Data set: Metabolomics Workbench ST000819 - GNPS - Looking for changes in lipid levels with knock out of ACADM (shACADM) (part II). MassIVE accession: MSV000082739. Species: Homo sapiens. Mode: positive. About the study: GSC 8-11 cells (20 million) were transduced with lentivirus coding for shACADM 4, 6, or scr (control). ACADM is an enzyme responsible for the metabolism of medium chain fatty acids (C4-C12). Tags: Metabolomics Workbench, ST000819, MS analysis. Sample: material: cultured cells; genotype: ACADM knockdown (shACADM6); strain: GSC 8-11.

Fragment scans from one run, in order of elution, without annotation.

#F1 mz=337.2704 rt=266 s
m/z (Th),Height
59.0634,85
138.1331,26
152.0493,82
250.2168,35
254.1041,141
279.0936,436
279.1051,74
319.2518,79
320.3018,79
337.2739,999

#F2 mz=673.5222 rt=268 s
m/z (Th),Height
184.0715,266
290.0940,8
303.2940,8
319.3030,54
335.1214,25
336.1413,8
336.3062,13
336.3297,203
338.3434,114
399.2391,18
621.6326,40
639.6025,53
656.4503,18
656.6329,53
673.5289,999

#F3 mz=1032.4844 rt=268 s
m/z (Th),Height
357.3131,131
357.8140,82
525.9813,433
526.4810,500
694.6492,469
695.1484,999
695.6450,31
863.3200,170
863.3675,22
863.8145,827
1032.4854,400

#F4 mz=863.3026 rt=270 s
m/z (Th),Height
288.9841,163
339.3474,42
357.3113,340
357.3397,22
360.3337,44
361.2647,58
362.2722,117
363.2671,22
385.2586,23
385.2763,30
386.2741,109
485.2076,25
525.2617,44
525.3755,61
525.7946,35
525.9189,70
525.9856,869
526.2719,149
526.3627,26
526.3907,61
575.4954,156
608.1652,38
694.3311,40
694.6556,999
695.0193,40
695.1583,182
801.1503,65
801.2258,43
801.2897,22
801.6214,22
803.2343,65
803.4306,87
803.4513,108
845.5281,45
845.5897,22
846.5391,223

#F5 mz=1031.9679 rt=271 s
m/z (Th),Height
357.3210,106
525.9726,386
525.9904,193
579.5187,203
579.5400,270
634.8683,212
693.3440,74
694.5319,666
694.6478,999
862.6323,247
863.2986,660
863.3260,495
908.0456,254
909.7987,85
968.7382,175
969.5532,262
972.1589,175
982.1607,176
1001.7618,267
1014.5494,179
1014.8483,268

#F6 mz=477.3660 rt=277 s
m/z (Th),Height
59.0636,336
95.0858,9
140.1061,63
250.1756,73
355.0467,35
375.3233,159
376.2823,44
376.2938,27
394.2254,28
417.3453,103
435.3305,48
435.3511,121
436.3114,248
442.3451,10
449.3459,44
449.3798,39
459.3650,40
460.2920,40
477.3720,999

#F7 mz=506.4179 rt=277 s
m/z (Th),Height
88.1132,145
265.0603,62
321.1228,146
377.1873,443
433.2515,382
489.3127,999
506.4229,229

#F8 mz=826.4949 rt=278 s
m/z (Th),Height
489.3137,43
547.4729,22
548.4760,22
549.4745,53
575.5004,999
808.5641,24
808.5936,28
809.4728,174
826.4998,344

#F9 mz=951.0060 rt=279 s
m/z (Th),Height
138.0547,35
168.0675,48
204.0860,110
264.2706,42
274.0931,120
292.1028,132
366.1387,452
454.1599,44
502.5002,40
520.4825,42
520.5065,292
528.2046,23
538.5168,107
569.2145,128
569.2382,36
657.2321,999
682.5742,41
700.5632,50
731.2742,69
787.9312,23
796.9491,42
819.2902,58
844.6115,458
862.6223,834
942.4922,666
942.9862,39
951.0020,189

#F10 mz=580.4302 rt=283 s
m/z (Th),Height
71.0866,23
132.1400,75
133.1399,27
183.1692,26
439.4113,999
535.4833,25
563.5827,31
578.5560,21
580.4339,838

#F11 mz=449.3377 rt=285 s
m/z (Th),Height
59.0636,999
121.0653,23
137.0970,27
139.0759,68
140.0810,27
163.0755,22
164.0734,24
181.0834,46
182.0830,24
238.1535,22
407.3849,24
431.3825,41

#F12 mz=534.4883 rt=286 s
m/z (Th),Height
88.1136,693
447.3810,258
534.4825,999

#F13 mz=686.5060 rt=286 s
m/z (Th),Height
125.0049,10
146.9798,17
184.0739,324
481.4276,35
503.3858,8
503.4110,103
627.3859,53
627.4177,36
669.5150,18
686.5114,999

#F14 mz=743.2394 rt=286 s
m/z (Th),Height
59.0637,73
222.0132,69
559.4226,73
560.4437,201
684.4297,60
712.3804,21
726.5370,83
743.2413,999

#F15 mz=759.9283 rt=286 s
m/z (Th),Height
121.0271,22
126.0571,24
138.0546,119
144.0675,23
167.0351,83
168.0642,149
179.0340,59
184.0681,30
186.0764,70
197.0422,79
204.0860,328
215.0531,45
238.0674,30
256.0818,68
264.2671,258
274.0921,999
282.2763,29
292.1007,681
366.1370,719
454.1551,242
490.4944,64
502.4925,173
504.5146,108
520.5080,984
521.4980,27
524.3544,29
528.1717,45
538.5209,112
605.3756,126
614.3806,288
657.2306,490
682.5635,281
700.5505,22
700.5800,31
750.9188,77
759.9288,938

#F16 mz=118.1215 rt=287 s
m/z (Th),Height
58.0680,190
59.0754,34
72.0830,158
74.0603,41
86.0978,999
100.1141,73
101.1208,122
118.1236,959

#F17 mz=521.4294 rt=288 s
m/z (Th),Height
59.0630,149
74.0978,56
75.1002,13
89.0638,6
89.1224,6
95.0870,6
102.1259,30
103.0879,12
210.1779,13
265.2704,24
419.3008,25
448.3840,105
503.4954,20
504.3167,54
521.4343,999

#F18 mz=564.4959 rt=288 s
m/z (Th),Height
59.0681,49
88.1113,43
100.1142,29
102.1225,23
102.1302,177
102.1421,35
118.0879,138
118.1234,999
133.0824,40
146.1570,42
210.1912,67
227.2137,87
447.3893,147
504.2225,52
547.3247,285
547.3768,108
547.4841,81
547.5004,108
547.5169,54
564.4939,993

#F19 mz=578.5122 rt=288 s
m/z (Th),Height
132.1383,999
274.0799,34
522.5153,28
578.5043,930

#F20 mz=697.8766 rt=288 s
m/z (Th),Height
59.0654,20
132.1353,8
252.2659,23
261.0298,53
264.2688,66
282.2751,19
302.0422,6
360.3166,31
363.0560,21
363.0763,21
441.7874,31
450.7870,62
464.1142,71
502.4951,25
520.4784,25
520.5094,100
543.3214,262
552.3301,182
566.1195,26
639.5106,93
688.8690,240
697.8737,999

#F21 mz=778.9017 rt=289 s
m/z (Th),Height
138.0525,11
184.0720,150
185.0719,33
186.0695,22
264.2683,80
330.0690,14
363.0576,15
366.1452,29
371.3013,7
391.2692,8
404.0807,12
404.0977,29
441.3025,12
464.1130,17
520.5063,103
520.5195,37
552.3212,18
593.5090,19
624.3496,200
633.3557,158
695.1796,105
695.2011,15
696.1954,15
720.5070,117
728.1523,16
728.1918,23
746.2357,16
762.5266,21
769.8915,222
770.3922,27
778.9005,999

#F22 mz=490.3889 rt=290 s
m/z (Th),Height
55.0587,11
59.0616,9
83.0893,47
88.1182,22
100.1133,406
165.0861,20
165.0991,10
204.9863,17
205.1248,11
207.1001,83
297.2341,20
429.3836,32
455.3419,8
455.3765,49
473.3973,131
473.4198,63
490.3861,999

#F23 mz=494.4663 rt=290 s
m/z (Th),Height
55.0575,6
59.0639,200
85.0792,7
102.1304,55
103.0914,12
104.0722,24
111.0246,33
169.0702,10
169.0849,31
339.3022,29
365.1804,30
411.2048,63
449.3757,66
449.3947,75
453.3849,67
477.3564,180
477.3986,51
494.4651,999

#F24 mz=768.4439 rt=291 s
m/z (Th),Height
138.0520,70
167.0305,39
168.0677,59
179.0370,44
184.0727,61
197.0419,58
204.0863,242
215.0582,37
256.0823,83
264.2695,191
274.0900,511
282.2781,82
292.1002,447
366.1357,397
454.1493,202
502.4981,110
504.5134,31
520.5076,663
524.3504,76
528.1849,40
538.5239,120
585.4526,58
605.3719,102
614.3782,255
627.5105,99
657.2326,330
682.5453,98
682.5757,46
683.5533,33
700.5657,34
709.4368,202
709.4673,34
750.9248,49
759.9236,999
760.4315,158
768.4408,149

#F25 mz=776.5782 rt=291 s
m/z (Th),Height
184.0728,129
185.0749,6
325.2802,7
337.2687,8
575.4900,6
718.4510,7
758.5690,6
759.5191,10
759.9401,10
776.5756,999

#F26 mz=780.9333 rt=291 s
m/z (Th),Height
184.0751,710
186.0750,41
204.0790,174
204.0931,87
264.2592,148
316.0978,999
334.1114,444
520.5011,69
650.4203,77
699.2346,241
722.5175,572
722.5479,793
722.6526,82
780.9273,491

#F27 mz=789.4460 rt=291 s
m/z (Th),Height
184.0699,29
204.0876,48
311.2570,172
312.2609,111
316.1053,77
334.1120,54
335.2571,109
336.2585,117
337.2739,999
338.2751,898
339.2869,116
340.2915,147
363.2891,131
364.2931,187
366.1418,55
496.1695,33
520.5053,81
538.5240,22
600.5107,90
614.3884,32
682.5518,35
699.2477,78
700.5865,20
702.5034,127
736.4810,32
736.5091,74
754.5122,332
772.5192,745
780.9261,89

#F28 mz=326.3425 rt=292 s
m/z (Th),Height
57.0824,19
59.0554,15
59.0722,7
88.0740,15
88.1140,89
95.0888,9
107.0851,7
116.1127,7
117.0906,14
133.0676,11
147.0817,18
153.0914,12
165.0915,12
175.1294,17
178.0788,13
180.1737,30
208.1687,14
209.1703,28
225.1526,19
263.1987,10
265.9893,16
266.2046,26
273.1764,21
291.1945,77
309.1494,11
309.2074,73
309.2244,125
309.2476,11
309.2660,11
326.3427,999

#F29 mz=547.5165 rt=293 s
m/z (Th),Height
101.1097,28
210.1834,308
227.2118,85
447.3666,7
447.3816,42
448.3842,105
530.4844,19
530.5098,40
547.5200,999

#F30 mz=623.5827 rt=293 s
m/z (Th),Height
59.0625,64
59.0836,6
210.1880,15
228.1975,19
286.2481,143
337.2785,18
396.4009,7
547.5208,84
565.3275,20
623.5806,999

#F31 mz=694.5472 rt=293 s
m/z (Th),Height
184.0717,278
579.5357,561
636.4951,999
694.5381,634

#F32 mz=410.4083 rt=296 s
m/z (Th),Height
59.0636,602
88.1140,53
132.1407,133
149.0249,92
150.0244,144
151.0288,95
167.0389,16
168.0410,25
169.0341,25
239.1584,44
260.1422,41
280.1540,42
281.1577,32
309.1684,67
350.3155,83
350.3525,24
375.3233,12
392.2859,13
393.2696,75
393.2936,285
393.3299,50
393.3727,63
410.4110,999

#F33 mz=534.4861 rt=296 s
m/z (Th),Height
88.0758,10
88.1137,427
144.1185,31
282.2853,13
427.0966,42
447.3684,43
447.3848,146
476.2827,22
517.2137,17
534.4874,999

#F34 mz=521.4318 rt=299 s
m/z (Th),Height
59.0617,235
74.0984,29
88.1131,25
102.1277,13
131.1082,14
264.2625,27
265.2799,51
350.3389,16
444.3775,26
445.3777,26
447.3658,26
448.2672,18
448.3783,79
504.3213,47
504.3369,47
521.4359,999

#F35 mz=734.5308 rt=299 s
m/z (Th),Height
184.0729,482
185.0743,73
311.2548,25
327.0737,26
339.2978,46
529.4645,53
545.4603,45
551.4467,27
551.4725,31
575.5079,175
593.4618,115
593.5129,243
675.4247,161
675.5369,47
675.5564,25
676.5471,999
716.5109,26

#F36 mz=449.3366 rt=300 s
m/z (Th),Height
59.0638,698
139.0756,19
140.0803,15
179.1014,16
350.3348,18
403.4214,21
431.3774,101
431.4021,16
449.3358,999

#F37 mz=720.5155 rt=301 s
m/z (Th),Height
184.0727,150
468.3074,68
496.3436,35
662.5070,493
720.5161,999

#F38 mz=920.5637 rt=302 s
m/z (Th),Height
577.5183,999
643.5199,34
903.5314,661
920.5648,117

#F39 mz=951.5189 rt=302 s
m/z (Th),Height
138.0547,19
186.0799,15
204.0850,95
264.2651,169
349.0201,70
366.1380,338
366.1616,31
512.1624,18
512.1989,237
512.2157,66
520.5087,229
538.5191,99
658.2222,89
658.2552,431
673.5132,55
673.5480,41
674.5105,124
674.5402,104
682.5401,97
690.2564,56
697.4987,56
698.5345,42
700.5792,91
844.5890,162
844.6324,232
862.6241,526
869.9849,110
877.3486,102
889.5031,16
934.5573,49
943.0008,390
943.0361,98
951.5266,999

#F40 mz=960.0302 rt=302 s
m/z (Th),Height
138.0564,82
168.0653,100
186.0761,57
204.0873,382
264.2650,68
350.1456,52
366.1413,949
502.4885,47
512.1940,657
520.5129,298
528.2004,145
538.5187,357
658.2476,722
658.3003,90
682.5503,110
697.5099,129
731.2665,38
844.6060,322
844.6383,312
862.6172,759
862.6764,31
869.9810,361
877.3165,277
877.3594,186
928.9439,224
933.9814,86
939.9606,43
942.5640,183
943.0004,999
943.0383,180
943.5187,21
951.5175,939
951.5678,151
952.0221,65
960.0409,65
